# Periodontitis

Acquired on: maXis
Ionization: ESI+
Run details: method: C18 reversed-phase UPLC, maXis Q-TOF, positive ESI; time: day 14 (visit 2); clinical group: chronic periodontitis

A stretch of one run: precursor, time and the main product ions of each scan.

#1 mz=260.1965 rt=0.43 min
129.104: 11
130.089: 6
143.116: 8
147.074: 8
147.116: 11
164.926: 10
165.059: 8
171.112: 7
182.091: 11
200.943: 7
201.107: 7
242.183: 13
243.171: 25
260.197: 100

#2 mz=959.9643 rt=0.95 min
711.677: 6
755.198: 4
796.570: 5
804.554: 5
826.601: 5
959.967: 100

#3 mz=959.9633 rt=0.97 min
196.971: 7
247.105: 4
677.859: 6
858.820: 6
959.962: 100

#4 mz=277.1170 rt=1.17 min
134.941: 8
180.950: 26
198.932: 28
198.958: 21
199.932: 12
200.925: 8
216.943: 36
218.939: 8
230.932: 12
234.952: 100
235.952: 16
236.948: 8
252.962: 19
257.970: 16

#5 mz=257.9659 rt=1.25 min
124.975: 22
140.915: 17
142.988: 13
158.928: 19
172.966: 20
176.936: 14
180.917: 14
198.929: 45
212.925: 18
216.940: 64
217.937: 13
234.950: 100
236.950: 20
252.955: 19

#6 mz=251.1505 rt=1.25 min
120.082: 9
138.960: 7
191.939: 6
194.910: 7
198.929: 30
212.921: 11
216.941: 40
217.936: 9
218.940: 6
221.925: 12
230.930: 6
234.953: 100
235.955: 12
236.956: 6

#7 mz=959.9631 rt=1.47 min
466.336: 6
671.011: 6
726.363: 8
805.717: 6
843.673: 5
874.509: 6
958.031: 4
959.965: 100

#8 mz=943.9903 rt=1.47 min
749.222: 5
943.992: 100

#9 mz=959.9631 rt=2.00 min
417.155: 7
957.967: 4
959.967: 100

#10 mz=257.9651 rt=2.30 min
124.972: 17
142.983: 21
158.929: 36
163.962: 19
176.938: 19
194.911: 18
198.930: 52
200.930: 17
212.920: 31
216.939: 64
232.923: 18
234.951: 100
252.959: 29
257.964: 19

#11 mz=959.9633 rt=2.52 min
107.967: 3
694.665: 5
759.652: 4
837.909: 5
922.013: 4
957.994: 5
959.965: 100

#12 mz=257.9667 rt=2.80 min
106.964: 12
115.972: 14
124.977: 13
133.979: 15
134.975: 10
142.985: 14
158.929: 19
198.929: 44
199.931: 10
214.917: 15
216.941: 32
232.925: 12
234.952: 100
252.961: 14

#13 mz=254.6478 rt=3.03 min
110.072: 17
192.072: 17
198.929: 37
209.104: 14
216.938: 55
221.920: 13
223.157: 15
230.930: 20
231.938: 14
234.951: 100
235.953: 15
236.954: 15
240.923: 13
252.960: 49

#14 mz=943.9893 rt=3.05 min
138.055: 7
481.736: 7
565.973: 5
663.464: 7
709.747: 7
743.050: 8
788.117: 7
789.960: 7
824.212: 7
862.868: 8
863.072: 7
871.629: 7
943.991: 100

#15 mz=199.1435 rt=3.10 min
120.954: 72
130.062: 15
134.943: 18
138.961: 54
140.963: 16
156.971: 100
157.971: 20
158.973: 14
162.939: 20
170.963: 23
174.977: 67
176.981: 20
180.946: 12
194.910: 18

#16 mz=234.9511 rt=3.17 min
120.952: 12
150.965: 10
166.956: 10
180.925: 11
186.927: 10
193.962: 12
198.931: 52
199.933: 14
200.947: 26
216.944: 55
218.937: 12
230.927: 12
232.935: 11
234.952: 100

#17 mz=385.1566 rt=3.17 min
185.917: 9
187.109: 10
264.874: 9
290.900: 23
297.122: 9
308.911: 14
328.882: 10
336.915: 13
346.901: 17
353.105: 10
366.105: 11
372.727: 10
376.147: 35
385.156: 100

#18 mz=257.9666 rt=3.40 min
115.972: 18
133.979: 13
180.920: 12
194.908: 16
198.933: 43
199.924: 16
216.937: 53
217.941: 14
230.932: 21
234.952: 100
235.951: 15
248.937: 12
252.955: 34
257.965: 19

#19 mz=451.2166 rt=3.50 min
110.074: 15
120.081: 100
121.086: 17
132.102: 25
141.104: 15
187.105: 18
201.120: 22
304.154: 13
320.120: 17
378.836: 13
396.845: 18
397.843: 14
414.865: 23
451.222: 16

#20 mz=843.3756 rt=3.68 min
136.076: 7
159.092: 12
191.118: 6
658.071: 6
701.848: 6
779.870: 6
780.320: 6
814.853: 8
825.941: 5
832.093: 6
836.622: 9
839.168: 6
839.380: 7
843.374: 100

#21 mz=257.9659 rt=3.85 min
115.967: 12
158.929: 11
194.907: 19
198.931: 44
208.924: 14
212.922: 13
213.940: 18
216.935: 32
230.930: 14
234.952: 100
235.946: 12
248.938: 14
250.930: 12
252.955: 23

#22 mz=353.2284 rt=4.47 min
194.908: 5
212.916: 6
214.922: 5
248.937: 6
259.123: 8
259.921: 5
276.934: 6
282.908: 10
288.887: 6
300.115: 4
327.952: 4
329.883: 6
334.910: 5
353.231: 100

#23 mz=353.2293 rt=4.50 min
194.910: 16
212.919: 12
230.929: 9
232.927: 7
248.941: 10
269.914: 9
297.899: 9
299.899: 7
316.877: 8
329.892: 17
330.395: 10
331.386: 7
339.392: 8
353.230: 100

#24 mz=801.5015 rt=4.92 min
159.094: 18
233.163: 17
261.162: 16
272.174: 15
273.183: 12
298.152: 25
315.184: 21
368.226: 10
374.249: 17
389.254: 12
417.253: 11
444.235: 15
688.411: 15
801.495: 100

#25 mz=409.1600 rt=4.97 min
223.936: 13
254.925: 9
290.906: 8
291.898: 10
311.887: 11
312.378: 8
318.859: 8
321.801: 8
324.219: 11
330.882: 10
341.238: 9
354.879: 8
369.877: 11
409.161: 100

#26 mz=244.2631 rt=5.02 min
136.929: 6
166.936: 6
194.908: 11
198.921: 8
201.948: 5
203.917: 6
212.922: 20
213.917: 9
215.928: 6
221.928: 9
230.929: 13
239.937: 12
240.933: 9
244.265: 100

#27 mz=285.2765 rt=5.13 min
134.939: 28
168.085: 28
177.005: 29
226.258: 34
226.925: 33
243.919: 45
244.937: 35
251.915: 54
252.927: 35
257.867: 28
262.941: 35
269.917: 56
273.913: 31
285.279: 100

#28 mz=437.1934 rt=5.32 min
314.852: 8
332.876: 10
342.839: 15
350.875: 9
360.859: 12
366.872: 9
368.884: 21
370.881: 12
378.870: 10
379.874: 9
396.880: 12
410.846: 9
414.882: 8
437.196: 100

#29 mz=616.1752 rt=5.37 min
392.839: 6
428.858: 5
483.777: 5
484.114: 4
498.148: 11
520.137: 4
555.162: 6
556.180: 7
557.164: 81
558.165: 31
559.162: 7
559.170: 5
614.166: 10
616.175: 100

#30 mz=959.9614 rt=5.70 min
120.085: 8
129.098: 5
152.165: 8
175.076: 8
231.110: 8
357.203: 6
409.268: 6
530.620: 8
546.784: 8
659.658: 8
808.671: 10
959.962: 100

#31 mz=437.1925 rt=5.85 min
300.116: 3
303.115: 5
314.850: 4
332.865: 4
342.850: 5
350.877: 5
360.868: 3
368.885: 11
369.886: 5
377.186: 3
378.874: 8
387.865: 3
396.882: 6
437.194: 100

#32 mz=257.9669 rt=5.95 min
140.917: 12
158.928: 18
194.906: 15
198.931: 67
199.929: 14
200.946: 12
212.921: 15
216.938: 47
217.927: 16
218.929: 19
234.949: 100
235.948: 30
236.949: 30
252.953: 17

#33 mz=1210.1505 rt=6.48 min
177.029: 5
289.153: 100
290.161: 20
307.163: 13
943.979: 6
979.744: 7
1014.406: 8

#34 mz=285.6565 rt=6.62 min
104.103: 51
184.073: 100
186.142: 36
210.967: 76
215.896: 37
226.924: 38
233.904: 46
252.919: 46
259.018: 37
260.912: 56
261.733: 38
269.919: 59
277.155: 93
277.278: 41

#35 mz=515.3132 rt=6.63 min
104.108: 45
117.086: 11
124.997: 11
146.981: 17
313.268: 36
320.885: 11
418.830: 10
428.227: 13
438.361: 10
441.067: 10
446.328: 11
459.247: 100
478.343: 10
504.460: 10

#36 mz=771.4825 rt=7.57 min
114.040: 3
146.975: 4
184.073: 3
658.613: 4
688.020: 4
771.485: 100

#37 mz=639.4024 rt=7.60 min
155.108: 8
392.839: 6
402.848: 8
428.865: 6
430.848: 6
451.253: 8
464.874: 10
466.877: 6
555.398: 11
560.043: 8
567.560: 9
583.783: 9
622.725: 6
639.409: 100

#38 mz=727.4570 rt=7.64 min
146.977: 1
199.103: 1
214.116: 1
364.282: 2
391.844: 1
462.055: 1
483.812: 1
492.277: 1
494.066: 1
548.772: 1
596.308: 1
641.346: 2
722.701: 1
727.460: 100

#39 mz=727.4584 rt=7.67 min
146.980: 1
199.093: 1
239.160: 1
244.125: 1
259.114: 1
345.223: 1
369.226: 1
485.120: 1
530.744: 1
579.854: 1
617.707: 1
618.739: 1
630.072: 1
727.460: 100

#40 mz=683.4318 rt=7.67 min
200.098: 1
271.150: 2
551.790: 2
553.286: 2
557.275: 2
597.322: 2
597.372: 2
598.324: 2
599.317: 2
602.404: 2
608.746: 2
613.323: 2
627.771: 2
683.432: 100

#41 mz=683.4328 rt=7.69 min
155.066: 1
184.112: 1
216.103: 1
243.113: 1
435.219: 1
453.748: 1
485.273: 1
505.328: 1
507.689: 1
578.958: 1
597.306: 2
630.711: 1
680.407: 1
683.435: 100

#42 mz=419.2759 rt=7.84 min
112.051: 6
142.061: 7
171.063: 6
270.920: 6
293.137: 5
329.876: 4
333.165: 4
334.182: 6
334.880: 5
352.864: 5
353.202: 5
376.310: 5
380.855: 5
419.277: 100

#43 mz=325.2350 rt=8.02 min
130.996: 10
163.956: 8
222.992: 8
248.870: 8
250.914: 8
285.280: 14
286.065: 10
286.896: 10
290.901: 11
291.886: 8
304.242: 8
308.922: 10
323.256: 17
325.235: 100

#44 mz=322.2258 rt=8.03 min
130.996: 80
189.976: 61
241.942: 63
249.910: 56
253.944: 58
280.904: 87
285.174: 78
286.057: 59
290.892: 49
297.893: 62
298.903: 80
299.896: 83
301.914: 98
308.917: 100

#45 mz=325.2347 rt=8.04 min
114.961: 9
215.893: 9
221.984: 10
236.903: 11
237.067: 14
279.151: 9
285.283: 15
286.297: 10
290.896: 12
295.834: 9
298.924: 9
299.894: 17
323.254: 22
325.236: 100

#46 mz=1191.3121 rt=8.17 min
270.316: 100
271.317: 38
272.320: 7
922.024: 19
922.997: 6
923.036: 9
1022.821: 5

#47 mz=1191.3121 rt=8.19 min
270.315: 100
271.317: 20
272.326: 6
574.655: 5
922.012: 17
923.007: 5

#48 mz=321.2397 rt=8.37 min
134.953: 8
193.861: 8
204.887: 8
232.933: 28
233.064: 9
258.911: 13
270.922: 9
274.902: 9
290.894: 22
291.898: 9
292.908: 11
299.907: 18
310.364: 8
321.240: 100

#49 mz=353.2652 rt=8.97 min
126.939: 9
171.956: 9
184.077: 9
194.908: 10
212.916: 11
290.894: 18
293.889: 9
300.916: 15
310.834: 10
313.204: 9
331.222: 10
340.065: 9
351.250: 13
353.264: 100

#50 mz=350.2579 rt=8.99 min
112.028: 25
131.000: 10
223.050: 11
227.042: 3
231.143: 17
233.157: 3
295.197: 6
300.863: 3
302.895: 3
308.915: 4
313.206: 12
331.215: 8
342.799: 3
350.259: 100

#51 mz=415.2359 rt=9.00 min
112.989: 10
131.000: 13
295.192: 52
296.202: 15
313.205: 100
314.208: 13
315.201: 10
331.216: 58
332.219: 20
351.173: 11
369.230: 46
387.250: 21
397.244: 10
415.238: 96

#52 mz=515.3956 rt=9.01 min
112.030: 33
130.998: 7
221.957: 7
223.047: 7
224.056: 9
231.142: 18
313.192: 6
313.216: 9
350.132: 6
350.259: 100
350.760: 50
351.260: 18
352.258: 11
515.398: 17

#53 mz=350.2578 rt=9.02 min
112.029: 69
121.034: 7
131.001: 46
149.013: 16
150.017: 6
167.021: 6
223.050: 42
231.143: 16
295.194: 24
296.195: 5
313.203: 36
314.212: 9
331.213: 22
350.260: 100

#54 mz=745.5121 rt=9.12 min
295.195: 52
296.197: 15
313.204: 77
314.207: 18
331.215: 75
332.219: 19
369.229: 16
387.241: 15
415.238: 100
416.239: 27
433.248: 13
699.507: 53
700.506: 18
745.516: 31

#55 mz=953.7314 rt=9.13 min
294.179: 10
295.196: 21
311.190: 31
313.205: 31
329.195: 11
331.215: 47
332.217: 11
369.233: 13
387.245: 17
623.454: 100
624.459: 45
625.456: 17
699.505: 11
953.738: 40

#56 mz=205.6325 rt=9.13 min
91.052: 6
98.974: 10
103.025: 11
109.099: 16
112.991: 12
123.114: 15
131.002: 100
132.010: 9
133.006: 7
149.014: 55
167.026: 7
185.118: 9
194.125: 25
203.129: 38

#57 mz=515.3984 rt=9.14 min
112.029: 10
131.002: 5
223.049: 13
231.144: 19
295.194: 11
313.206: 10
331.217: 8
350.259: 100
350.760: 45
351.260: 12
387.241: 12
515.396: 24

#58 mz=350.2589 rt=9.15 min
95.084: 1
112.029: 7
131.002: 10
149.013: 4
223.050: 6
231.144: 6
239.229: 1
295.195: 10
296.196: 3
313.205: 16
314.209: 3
331.217: 16
332.218: 2
350.259: 100

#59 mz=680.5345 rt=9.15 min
231.144: 8
350.259: 38
350.760: 16
351.260: 5
353.268: 100
354.270: 15
515.398: 35
515.898: 19
516.399: 6

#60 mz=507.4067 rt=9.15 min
207.067: 7
208.073: 7
223.156: 10
313.270: 13
315.263: 6
342.269: 100
342.769: 45
343.271: 19
343.773: 17
362.788: 7
371.262: 35
372.272: 10
415.249: 6
507.412: 12

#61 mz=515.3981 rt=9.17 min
112.028: 8
131.002: 6
223.050: 13
231.142: 23
295.196: 12
313.206: 12
331.217: 7
350.259: 100
350.760: 44
351.260: 16
387.242: 10
515.397: 29

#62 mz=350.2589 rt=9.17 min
112.028: 4
112.989: 2
131.001: 6
149.011: 2
223.050: 7
231.142: 6
295.194: 12
296.196: 2
313.203: 12
314.210: 2
314.283: 1
331.214: 12
332.222: 2
350.259: 100

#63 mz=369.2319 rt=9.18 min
112.029: 8
131.002: 7
149.012: 5
223.051: 6
295.195: 6
313.205: 8
331.216: 11
350.259: 100
350.760: 44
351.261: 14

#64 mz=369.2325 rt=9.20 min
112.032: 5
131.000: 9
149.013: 5
223.049: 9
231.143: 6
295.191: 10
313.210: 11
317.198: 6
331.214: 16
350.259: 100
350.761: 46
351.261: 8
351.761: 4
359.265: 5

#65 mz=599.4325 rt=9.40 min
299.264: 5
319.198: 44
320.202: 12
337.205: 100
338.206: 29
344.089: 5
355.218: 10
396.665: 5
418.020: 6
439.727: 5
457.331: 6
536.643: 6
542.061: 5
599.441: 11

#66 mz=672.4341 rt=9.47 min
111.124: 6
184.070: 11
296.200: 6
321.381: 6
369.138: 6
403.180: 6
471.055: 6
516.732: 6
532.271: 6
535.465: 8
578.790: 6
669.427: 5
669.923: 5
672.430: 100

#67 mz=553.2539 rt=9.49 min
217.137: 2
293.901: 2
313.264: 2
337.204: 3
339.220: 2
419.181: 13
420.178: 3
433.299: 2
467.362: 2
477.807: 3
514.018: 3
539.124: 2
550.977: 2
553.256: 100

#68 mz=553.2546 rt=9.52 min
161.098: 2
224.900: 1
255.099: 2
285.112: 1
296.368: 1
319.203: 2
337.211: 2
387.240: 1
419.185: 8
420.187: 3
421.192: 1
545.005: 1
550.617: 2
553.256: 100

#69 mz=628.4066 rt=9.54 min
119.088: 7
361.880: 6
386.172: 6
457.301: 9
508.308: 5
510.737: 6
513.232: 5
522.661: 5
553.261: 7
554.272: 6
578.820: 6
625.391: 5
626.398: 6
628.408: 100

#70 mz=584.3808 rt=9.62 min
281.896: 4
360.806: 4
374.356: 5
381.885: 5
396.283: 4
411.254: 6
419.334: 4
421.340: 4
428.827: 4
464.735: 4
562.351: 4
563.271: 4
581.376: 7
584.381: 100

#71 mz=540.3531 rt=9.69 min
195.064: 6
200.099: 5
313.268: 6
359.874: 8
377.866: 6
413.192: 6
425.012: 6
498.489: 8
498.586: 6
507.489: 7
509.993: 9
537.354: 8
537.847: 7
540.353: 100

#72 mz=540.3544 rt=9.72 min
163.013: 6
231.025: 7
267.167: 6
303.976: 6
373.215: 6
384.814: 6
438.335: 6
487.463: 7
498.483: 6
499.030: 6
501.805: 6
506.378: 6
511.169: 6
540.354: 100

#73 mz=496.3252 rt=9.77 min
155.022: 9
273.094: 7
297.132: 7
333.409: 7
350.873: 7
368.867: 7
380.868: 7
381.200: 7
398.220: 7
414.491: 7
422.787: 8
478.318: 7
494.564: 100
496.331: 40

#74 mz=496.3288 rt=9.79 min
199.991: 8
302.981: 7
359.221: 7
381.854: 8
434.989: 8
450.182: 7
453.697: 7
460.184: 8
468.128: 7
471.189: 7
478.720: 8
493.827: 8
494.565: 100
496.327: 78

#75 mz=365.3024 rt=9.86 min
133.079: 8
133.104: 9
223.115: 9
231.955: 8
235.149: 10
253.099: 8
295.196: 11
316.239: 9
330.695: 9
331.230: 9
347.232: 9
356.238: 12
356.756: 14
365.304: 100

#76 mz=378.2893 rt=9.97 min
103.024: 2
112.029: 18
121.033: 2
131.002: 8
149.011: 2
223.050: 12
245.160: 11
323.226: 6
324.231: 1
341.236: 10
342.240: 2
359.247: 6
360.255: 1
378.290: 100

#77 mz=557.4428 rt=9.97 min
112.029: 22
223.049: 13
224.051: 5
245.160: 33
341.236: 7
359.246: 6
378.289: 100
378.791: 39
379.292: 11
379.791: 5
415.276: 10
557.442: 21

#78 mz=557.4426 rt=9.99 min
112.029: 94
121.033: 5
131.003: 8
223.050: 38
245.160: 100
246.163: 6
323.228: 11
341.233: 14
359.247: 8
378.290: 61
378.790: 34
379.293: 16
415.272: 18
557.442: 11

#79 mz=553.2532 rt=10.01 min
112.030: 24
131.002: 10
132.019: 7
223.044: 9
245.160: 15
359.241: 14
370.318: 10
370.807: 9
371.280: 8
378.288: 100
378.792: 22
411.282: 6
414.761: 15
415.267: 7

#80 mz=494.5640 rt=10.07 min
95.084: 7
162.945: 6
210.966: 10
216.003: 5
242.283: 11
295.188: 7
339.220: 15
354.237: 7
360.364: 7
379.160: 7
428.852: 12
469.193: 8
484.293: 7
494.561: 100

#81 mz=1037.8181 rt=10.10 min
321.207: 37
322.208: 10
323.231: 25
327.226: 13
339.224: 20
341.244: 36
359.249: 28
360.262: 8
397.266: 13
415.268: 23
679.523: 100
680.521: 46
681.524: 26
1037.830: 25

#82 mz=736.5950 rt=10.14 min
378.292: 24
378.793: 14
379.294: 5
381.300: 100
382.303: 22
557.445: 10
557.946: 6

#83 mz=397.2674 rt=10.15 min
112.029: 9
131.002: 9
149.013: 6
223.051: 5
245.153: 4
323.226: 13
341.236: 16
342.242: 6
359.246: 7
378.290: 100
378.790: 74
379.295: 17
379.793: 5
380.282: 5

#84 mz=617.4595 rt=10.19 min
193.048: 6
240.084: 6
251.031: 6
266.234: 6
304.958: 7
319.231: 7
323.226: 8
359.247: 6
377.252: 6
378.794: 6
398.827: 6
535.219: 7
554.226: 10
617.460: 100

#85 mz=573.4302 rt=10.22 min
390.354: 9
418.769: 6
420.770: 8
428.832: 8
471.194: 5
532.900: 8
559.008: 10
570.934: 9
573.434: 100

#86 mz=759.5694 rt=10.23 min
104.106: 8
146.978: 13
166.073: 7
184.073: 100
185.078: 13
249.191: 8
351.258: 6
478.325: 8
575.503: 7
655.289: 8
734.005: 8
755.542: 17
756.569: 17
757.543: 16

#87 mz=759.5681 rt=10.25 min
146.983: 10
184.075: 100
185.075: 12
239.235: 4
409.498: 6
440.704: 6
530.250: 6
572.477: 5
597.640: 6
697.489: 8
755.539: 13
756.549: 10
757.538: 6
759.564: 25

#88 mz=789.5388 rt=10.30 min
104.106: 12
124.999: 8
180.967: 7
184.074: 100
309.265: 8
385.763: 8
427.252: 9
542.497: 18
610.145: 9
725.552: 11
752.486: 8
786.601: 9
787.523: 13
789.544: 11

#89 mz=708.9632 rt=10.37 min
184.075: 53
185.077: 13
186.078: 6
692.128: 4
704.567: 9
705.493: 5
705.581: 21
706.537: 22
706.598: 13
708.962: 100

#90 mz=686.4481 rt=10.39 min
120.966: 3
164.004: 8
184.072: 11
230.029: 4
487.818: 3
514.658: 3
545.474: 6
546.485: 5
547.481: 4
568.171: 3
625.156: 3
683.440: 4
684.421: 3
686.446: 100

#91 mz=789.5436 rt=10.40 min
135.114: 5
184.074: 100
185.078: 11
371.786: 5
444.220: 7
502.525: 7
542.501: 9
585.763: 5
605.556: 6
725.553: 10
771.589: 5
787.126: 4
787.510: 5
789.544: 20
